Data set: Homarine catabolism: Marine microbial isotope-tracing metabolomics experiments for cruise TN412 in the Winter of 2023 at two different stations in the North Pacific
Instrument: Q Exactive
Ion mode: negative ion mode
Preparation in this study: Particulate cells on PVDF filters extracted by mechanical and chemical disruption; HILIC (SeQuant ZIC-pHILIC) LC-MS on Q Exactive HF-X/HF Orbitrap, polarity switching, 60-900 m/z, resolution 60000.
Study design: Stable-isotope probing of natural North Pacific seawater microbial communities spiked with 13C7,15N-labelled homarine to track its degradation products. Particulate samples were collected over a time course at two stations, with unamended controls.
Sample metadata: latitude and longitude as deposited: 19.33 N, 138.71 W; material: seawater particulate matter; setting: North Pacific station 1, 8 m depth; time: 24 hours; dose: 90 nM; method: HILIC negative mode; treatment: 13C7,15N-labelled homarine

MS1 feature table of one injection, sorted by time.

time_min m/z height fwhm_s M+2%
15.82 283.630 3.9e4 73 -
15.82 570.741 3.1e4 10 -
15.85 216.897 4.9e4 13 -
15.85 151.039 3.8e4 51 -
15.86 117.928 1.4e5 24 -
15.86 218.885 7.3e4 27 -
15.88 106.040 2.3e5 4 -
15.88 88.003 3.8e4 9 -
15.91 61.004 7.3e4 11 -
15.94 149.008 3.7e4 14 -
15.97 121.028 1.2e5 48 -
15.97 374.806 5.1e4 14 -
15.99 209.009 1.6e5 11 -
15.99 165.019 9.9e4 16 -
15.99 61.027 8.0e4 31 -
15.99 71.013 4.7e4 18 -
15.99 576.758 3.2e4 15 -
16.01 147.008 3.8e4 13 -
16.01 212.876 3.1e4 4 -
16.02 152.917 1.8e5 92 -
16.04 199.170 3.7e4 57 -
16.07 312.895 3.8e4 20 -
16.09 161.009 5.0e4 10 -
16.09 294.849 4.2e4 22 -
16.10 238.891 1.7e5 58 -
16.10 117.018 1.5e5 11 -
16.10 88.003 2.5e4 5 -
16.12 191.019 9.1e4 32 -
16.12 115.920 4.7e4 109 -
16.15 156.939 1.0e5 99 -
16.17 254.857 8.3e4 40 -
16.17 352.824 7.0e4 30 -
16.17 134.915 6.2e4 31 -
16.17 61.010 5.2e4 35 -
16.17 176.932 4.9e4 87 -
16.17 380.823 3.3e4 15 -
16.18 358.841 6.1e4 52 -
16.23 107.035 1.4e5 10 -
16.23 145.051 8.3e4 6 -
16.23 68.013 4.1e4 18 -
